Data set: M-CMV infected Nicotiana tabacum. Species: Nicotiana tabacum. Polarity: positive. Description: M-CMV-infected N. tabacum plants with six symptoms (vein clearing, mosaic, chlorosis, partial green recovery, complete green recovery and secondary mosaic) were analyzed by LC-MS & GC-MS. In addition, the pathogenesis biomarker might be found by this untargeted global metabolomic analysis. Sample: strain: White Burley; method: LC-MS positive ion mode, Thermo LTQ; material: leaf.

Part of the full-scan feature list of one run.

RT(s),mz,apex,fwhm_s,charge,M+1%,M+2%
42,325.1,8.1e4,2,1,15,-
42,166.1,7.8e4,2,-,-,-
43,118.1,3.9e5,2,1,8,-
43,137.0,1.1e5,3,-,-,-
43,242.2,2.8e5,2,1,14,-
43,246.3,8.9e4,2,1,24,-
43,179.2,8.1e4,2,-,-,-
44,138.0,3.2e5,2,1,11,-
44,357.4,1.3e5,2,-,-,-
44,191.1,1.3e5,1,1,16,-
44,93.0,9.8e4,4,1,8,3
44,374.3,2.0e5,2,1,19,7
44,160.1,7.1e4,2,-,-,-
44,150.1,9.7e4,2,-,-,-
45,116.0,6.1e5,2,1,12,-
45,231.0,7.8e4,2,1,13,10
45,434.1,8.2e5,3,1,16,3
45,86.0,3.2e5,2,1,8,-
45,417.1,1.3e5,2,1,13,4
46,193.0,1.8e5,3,1,12,-
46,370.3,8.2e4,2,1,21,-
46,272.1,4.3e5,2,1,11,-
46,226.2,3.4e5,2,1,12,-
46,98.0,2.7e5,2,1,13,-
47,286.1,5.2e5,3,1,15,3
47,118.1,2.0e5,2,-,-,-
48,131.1,5.2e5,2,1,9,-
48,274.2,1.2e5,2,1,14,-
48,210.1,1.6e6,2,1,8,2
48,242.1,1.0e5,8,-,-,-
49,174.2,1.7e5,2,-,-,-
49,175.2,1.4e5,2,1,11,-
50,255.1,5.3e5,2,1,12,3
50,360.1,3.4e5,2,1,15,3
50,144.1,1.6e5,2,-,-,-
50,335.1,1.2e5,2,1,12,4
50,179.2,9.9e4,2,-,-,-
50,168.1,7.2e4,4,-,-,-
51,150.1,1.7e5,2,-,-,-
51,102.0,9.2e5,2,1,7,-
52,84.0,6.9e5,2,1,8,-
52,272.2,8.1e4,2,1,27,-
52,172.1,9.6e4,3,1,21,-
52,330.2,4.5e5,2,1,12,3
53,152.0,2.5e6,2,1,5,1
53,135.0,4.7e5,2,-,-,-
53,322.0,1.6e5,4,1,19,-
53,161.1,1.4e5,2,1,21,-
53,256.1,1.0e5,2,1,19,8
54,244.2,7.4e4,2,1,25,-
54,136.0,3.7e6,2,1,7,-
55,330.2,2.9e5,2,1,15,4
55,256.1,7.6e4,2,-,-,-
56,163.1,1.5e5,2,-,-,-
56,146.1,5.4e5,2,1,8,-
57,244.2,2.6e5,2,1,10,-
57,118.0,1.7e6,2,1,6,1
58,515.4,2.7e5,2,1,30,8
59,130.1,1.6e5,2,1,14,-
60,256.1,5.7e5,2,1,13,-
60,242.1,2.4e5,2,1,11,-
60,279.1,1.7e5,23,-,-,-
62,132.1,3.5e5,2,-,-,-
62,192.1,7.3e4,2,1,12,-
63,168.1,2.1e5,2,-,-,-
64,149.1,1.8e6,2,1,10,-
65,170.0,3.7e6,2,1,9,1
65,515.4,3.2e5,2,1,27,11
65,338.9,1.6e5,2,1,14,4
66,240.2,4.2e5,2,1,17,-
66,102.1,3.6e5,2,-,-,-
67,153.0,1.5e7,2,1,7,5
67,304.2,1.2e5,3,-,-,-
67,304.8,3.4e5,1,1,17,-
68,150.1,1.8e5,2,-,-,-
69,215.1,8.0e4,2,1,14,-
69,179.2,5.2e5,2,1,16,-
69,240.2,2.5e5,2,1,15,-
69,341.2,3.4e5,2,1,18,4
69,515.4,1.6e5,2,1,31,-
69,356.0,1.4e5,1,-,-,-
70,323.5,9.4e4,3,-,-,-
70,163.1,6.0e7,2,1,10,1
70,324.8,1.2e6,2,1,13,2
70,324.0,2.2e5,2,-,-,-
70,361.0,1.0e5,2,1,39,26
72,93.0,3.1e5,4,-,-,-
72,515.5,8.8e4,2,1,37,-
75,159.1,1.7e5,11,-,-,-
76,515.5,1.8e6,1,1,28,6
76,258.2,1.6e5,2,-,-,-
76,210.0,2.3e5,6,1,9,-
77,202.2,6.7e5,1,1,14,-
77,222.1,2.2e5,3,1,12,-
78,179.1,6.5e5,2,1,17,-
78,357.3,2.5e5,2,-,-,-
79,332.3,3.1e5,2,1,16,3
79,161.1,5.1e6,2,1,14,-
79,124.1,2.1e5,2,1,8,-
79,515.4,4.9e5,2,1,30,6
80,130.0,9.8e4,2,1,17,-
81,186.1,4.2e6,2,1,11,2
81,138.0,3.1e6,1,1,9,1
81,371.0,5.7e5,1,1,20,5
81,323.1,1.4e5,1,-,-,-
81,185.2,1.0e5,3,-,-,-
82,367.0,9.8e4,2,1,17,10
82,182.1,4.2e5,2,1,14,-
83,245.0,7.5e5,2,1,12,2
83,488.8,2.4e5,1,1,20,-
83,177.2,1.4e5,1,1,20,-
84,441.0,7.4e4,2,1,29,5
84,96.2,7.0e4,6,-,-,-
85,256.1,3.9e5,2,1,11,4
85,102.1,9.5e4,17,-,-,-
86,168.1,2.7e5,1,1,13,-
87,205.0,2.8e5,2,1,10,-
87,188.1,8.9e4,2,1,17,-
87,286.2,7.4e4,2,-,-,-
88,132.0,1.3e6,2,1,8,-
88,176.1,1.1e5,2,-,-,-
88,123.1,8.7e4,2,-,-,-
88,307.1,8.5e4,2,1,18,-
91,268.3,2.8e5,2,-,-,-
91,135.0,2.2e7,2,1,6,1
91,269.0,9.1e5,2,1,15,2
91,207.9,1.0e5,2,1,10,-
91,412.9,9.0e4,2,1,30,6
91,590.1,7.4e4,2,1,27,-
91,157.1,6.9e4,2,-,-,-
92,132.1,1.8e6,2,1,8,10
92,265.9,1.1e5,2,-,-,-
94,168.0,6.0e5,2,1,13,-
94,284.1,2.2e5,2,1,15,-
94,180.1,7.5e4,8,-,-,-
94,126.0,7.4e4,2,-,-,-
97,96.0,1.0e5,14,-,-,-
98,237.8,1.9e5,2,-,-,-
98,474.5,1.1e5,2,1,25,6
98,169.1,2.0e5,2,1,12,-
99,304.1,6.9e4,9,-,-,-
100,270.0,1.7e5,2,1,13,-
101,322.3,1.1e5,2,1,24,-
101,88.0,6.7e6,2,1,5,-
101,161.0,7.2e4,3,-,-,-
103,168.1,7.4e4,2,-,-,-
104,789.7,1.5e5,2,1,42,14
104,443.4,7.3e4,1,1,25,11
106,270.1,4.6e5,2,1,12,3
106,282.2,1.6e5,3,1,14,-
106,275.3,7.7e4,2,1,11,-
107,789.6,9.6e4,2,1,47,-
107,403.7,9.1e4,2,-,-,-
109,220.1,8.7e5,2,1,11,6
109,439.1,1.5e5,2,1,22,11
111,627.6,1.7e5,2,1,32,9
112,364.1,1.1e5,3,1,20,-
112,96.1,1.2e5,9,-,-,-
113,243.4,2.2e5,2,-,-,-
113,298.2,9.5e4,1,1,14,19
113,304.2,7.2e4,15,1,35,-
113,174.1,4.8e6,2,1,9,1
113,347.1,2.0e5,2,1,23,5
113,196.0,8.8e4,6,-,-,-
113,173.2,2.6e6,2,-,-,-
113,172.2,1.7e6,2,-,-,-
113,171.2,5.0e5,2,-,-,-
113,346.2,2.3e5,2,-,-,-
113,345.2,1.8e5,2,-,-,-
113,344.3,1.2e5,2,-,-,-
115,166.1,5.3e6,2,1,9,1
115,330.9,3.0e5,2,1,19,3
115,188.1,8.6e4,2,-,-,-
117,400.1,8.1e4,4,-,-,-
118,122.0,8.4e6,2,1,9,1
118,242.9,1.2e5,2,1,18,-
118,194.8,9.6e4,2,-,-,-
120,334.1,3.0e5,3,1,15,3
121,348.0,3.0e5,2,1,15,4
121,184.1,6.9e4,2,-,-,-
123,212.0,1.3e5,1,1,16,-
123,316.3,2.5e5,2,1,20,4
123,391.4,7.3e4,3,1,31,12
124,96.2,2.0e5,5,-,-,-
125,265.2,4.9e5,2,1,16,3
126,220.1,7.6e5,2,1,10,2
126,461.1,8.4e4,2,1,27,-
126,242.2,7.2e4,2,-,-,-
127,250.2,3.2e5,3,1,17,-
129,448.4,2.7e5,2,1,23,4
129,332.3,9.4e4,2,1,19,-
129,364.3,9.0e4,2,1,18,8
132,319.2,3.7e5,2,1,19,3
132,173.0,8.1e4,2,-,-,-
132,300.3,1.3e5,3,-,-,-
132,599.6,1.0e5,2,1,32,6
133,161.0,2.7e5,2,1,13,-
133,96.1,1.8e5,11,-,-,-
134,298.1,7.9e4,2,1,16,-
135,210.1,8.1e6,2,1,13,2
135,419.2,1.4e6,2,1,28,6
135,232.2,8.5e4,2,1,18,-
135,515.1,7.2e4,2,1,25,21
135,488.0,7.0e4,2,1,42,-
135,209.2,9.5e5,2,-,-,-
135,418.1,2.5e5,2,-,-,-
135,554.2,7.4e4,2,1,32,-
135,367.3,8.1e4,2,1,14,-
136,205.1,6.2e5,2,1,13,-
137,316.3,3.1e5,2,1,19,4
138,265.3,8.5e4,2,1,26,-
138,256.2,1.1e5,2,1,14,-
138,442.2,9.0e4,2,1,13,-
138,295.2,7.5e4,2,-,-,-
140,130.1,1.9e6,2,1,9,-
140,300.5,1.5e5,2,1,34,-
142,318.1,2.4e5,2,1,16,4
142,176.1,1.1e5,2,1,12,-
144,190.1,2.0e5,2,1,11,-
145,102.1,1.2e5,41,-,-,-
149,355.0,6.2e5,2,1,18,3
149,372.0,5.7e5,2,1,15,5
149,193.2,1.6e5,3,-,-,-
149,377.3,1.2e5,2,1,14,-
149,731.1,1.1e5,2,-,-,-
150,295.0,7.5e4,3,-,-,-
151,96.0,2.4e5,13,-,-,-
152,114.0,4.7e5,2,1,9,-
152,300.2,1.3e5,2,-,-,-
153,304.1,1.0e5,20,1,28,-
153,318.1,3.2e5,2,1,13,4
153,323.2,9.9e4,2,-,-,-
153,181.1,9.0e4,3,-,-,-
157,360.3,7.2e4,2,-,-,-
157,197.1,7.7e5,2,-,-,-
157,198.1,2.3e5,2,1,20,-
157,404.1,2.2e5,2,1,20,-
158,170.1,6.8e5,2,1,12,-
158,187.1,1.7e5,3,1,16,-
158,359.1,1.2e5,1,-,-,-
158,192.1,7.4e4,2,-,-,-
159,169.1,3.0e6,2,-,-,-
159,168.2,3.6e5,2,-,-,-
159,191.1,3.0e5,2,-,-,-
159,254.2,8.7e4,2,1,13,-
159,329.3,7.7e4,2,1,17,-
160,185.1,8.9e6,2,1,10,-
160,207.1,9.4e5,2,1,11,-
160,390.4,1.9e5,2,-,-,-
160,368.9,2.2e6,2,1,18,3
160,391.1,8.5e5,2,1,18,-
160,201.9,7.8e5,2,1,9,-
160,184.2,7.7e5,2,-,-,-
160,368.1,4.0e5,2,-,-,-
160,623.1,1.5e5,2,1,22,9
164,344.3,9.4e4,2,1,20,-
164,195.9,8.2e4,4,-,-,-
166,400.8,2.6e5,4,-,-,-
166,222.1,1.4e5,2,1,18,-
166,439.3,1.1e5,2,1,37,29
166,200.0,2.1e7,2,1,12,-
166,202.0,7.0e6,2,1,11,-
166,331.2,1.1e5,2,1,27,-
166,477.9,1.1e5,2,-,-,-
166,224.2,1.0e5,2,-,-,-
167,398.8,6.7e5,2,1,29,-
167,400.9,3.5e5,2,1,34,27
167,272.9,8.7e4,2,1,17,20
167,849.8,7.0e4,2,-,-,-
169,424.2,1.2e5,2,-,-,-
170,406.0,4.2e5,2,1,21,5
170,411.4,2.6e5,2,1,19,-
170,175.2,1.2e5,2,1,19,-
170,370.1,2.2e5,2,1,21,12
170,169.1,1.2e5,4,-,-,-
170,312.2,1.7e5,2,-,-,-
171,252.1,8.0e4,2,1,20,-
171,95.5,7.0e4,6,-,-,-
172,420.3,4.4e5,2,1,16,5
172,425.4,1.3e5,2,1,19,-
172,219.2,8.1e4,2,1,22,-
173,288.2,4.2e5,2,1,21,4
173,293.2,1.0e5,2,1,19,-
173,440.2,9.2e4,2,1,30,-
173,388.3,1.1e5,2,1,31,26
174,204.1,3.1e5,2,-,-,-
174,312.2,2.2e5,2,1,16,6
174,700.3,1.5e5,2,1,41,10
176,338.2,7.1e4,2,-,-,-
176,445.3,2.4e5,2,1,20,8
176,423.3,1.4e5,2,1,22,-
177,404.2,7.7e4,2,1,26,-
178,377.3,2.6e5,2,1,23,5
178,124.0,8.7e4,2,1,14,-
179,244.1,6.4e6,2,1,17,-
179,246.0,5.8e6,2,1,11,1
179,488.7,2.3e5,2,-,-,-
179,486.7,1.6e5,1,-,-,-
179,490.8,1.4e5,2,1,23,5
179,95.7,1.0e5,6,-,-,-
179,490.0,9.6e4,2,-,-,-
179,266.1,9.5e4,2,1,16,-
179,268.1,7.8e4,2,1,16,-
179,482.3,7.1e4,2,-,-,-
180,504.2,7.7e4,3,-,-,-
180,166.1,9.0e4,3,-,-,-
181,387.0,3.4e5,2,1,22,-
181,409.4,1.6e5,2,1,21,-
181,464.3,7.0e4,2,1,29,-
182,196.2,4.1e5,2,-,-,-
182,197.2,3.6e5,2,-,-,-
182,432.4,1.4e5,2,1,19,-
182,198.1,1.2e5,2,-,-,-
182,519.2,1.3e5,2,1,31,-
183,406.2,1.3e6,2,1,23,4
183,411.4,3.9e5,2,1,23,-
183,209.2,3.3e5,2,1,19,-
183,799.1,2.0e5,2,1,35,11
183,793.7,1.5e5,2,-,-,-
185,370.1,4.3e5,2,1,17,4
185,375.3,9.9e4,2,1,25,9
185,256.3,7.0e4,2,1,23,-
186,102.1,1.2e5,128,-,-,-
187,201.2,1.9e5,2,-,-,-
187,95.6,8.0e4,2,-,-,-
187,432.1,1.8e5,2,1,23,11
187,437.4,8.9e4,2,1,30,-
188,423.3,1.3e5,2,1,21,6
188,96.1,3.2e5,6,-,-,-
189,238.2,7.7e4,2,-,-,-
189,536.6,1.1e5,3,-,-,-
190,537.2,6.6e5,2,1,25,7
190,559.5,1.6e5,2,1,27,11
190,476.5,1.1e5,2,1,21,-
190,390.1,8.9e4,2,-,-,-
190,432.2,3.7e5,2,1,25,-
190,437.4,1.0e5,2,1,18,-
191,466.2,1.1e5,2,1,25,15
191,193.1,5.6e5,2,1,11,-
192,432.2,3.6e5,2,1,21,-
192,688.4,3.6e5,2,1,36,9
193,455.1,3.4e5,2,1,19,4
193,703.6,1.5e5,2,-,-,-
193,234.1,8.2e6,2,1,11,2
193,704.3,1.2e6,2,1,37,10
193,217.2,1.1e6,2,1,12,2
193,239.1,2.8e5,2,1,11,-
193,726.5,1.4e5,2,1,45,10
195,188.2,3.2e5,2,1,13,-
195,210.2,8.5e4,2,1,19,-
196,266.1,3.5e5,2,1,13,-
196,492.2,1.4e5,2,1,34,9
196,271.2,7.0e4,2,-,-,-
196,172.2,1.0e5,3,1,21,-
197,520.4,7.9e4,2,1,30,12
198,236.1,8.2e5,2,1,10,2
198,241.1,7.2e4,2,1,18,-
198,644.2,1.1e5,2,1,34,8
198,649.5,7.5e4,2,1,25,-
199,271.2,7.1e4,2,-,-,-
199,225.1,7.1e4,2,-,-,-
199,374.2,1.7e5,2,1,21,-
199,518.2,1.3e5,2,1,31,-
200,321.1,6.3e5,2,1,17,3
200,338.0,8.4e4,2,1,20,12
200,623.2,7.7e4,1,1,38,12
200,343.3,2.0e5,2,1,17,-
200,663.2,1.9e5,2,1,34,8
201,302.2,2.3e5,2,1,22,-
201,704.2,1.2e6,2,1,44,10
201,688.3,3.6e5,2,1,38,10
201,703.6,2.4e5,2,-,-,-
201,726.4,2.0e5,2,1,30,8
201,686.3,1.6e5,2,-,-,-
201,837.7,8.7e4,4,-,-,-
203,321.1,3.9e5,2,1,18,4
203,343.2,1.0e5,2,1,22,-
204,411.4,1.2e5,2,1,34,-
205,552.2,3.1e5,2,1,25,6
205,557.4,7.1e4,2,1,35,-
205,305.2,1.1e5,2,1,20,-
206,718.2,1.6e5,3,1,35,14
207,151.1,9.3e5,2,1,18,3
207,96.2,3.9e5,4,-,-,-
207,150.2,7.4e4,2,-,-,-
208,192.1,3.2e5,2,1,13,-
208,197.1,2.2e5,2,-,-,-
209,487.4,2.1e5,2,1,20,8
209,482.3,1.7e5,2,1,21,7
210,552.2,9.2e4,2,1,35,22
211,390.4,3.1e5,2,1,42,10
212,389.4,5.4e5,2,-,-,-
212,305.3,2.6e5,2,1,15,-
212,388.4,7.2e4,2,-,-,-
212,327.2,9.6e4,2,1,24,-
212,218.3,6.0e5,2,1,14,-
214,315.2,9.6e4,2,1,27,8
215,411.4,1.2e5,2,-,-,-
216,199.0,4.8e6,2,1,14,2
216,181.1,4.4e6,2,-,-,-
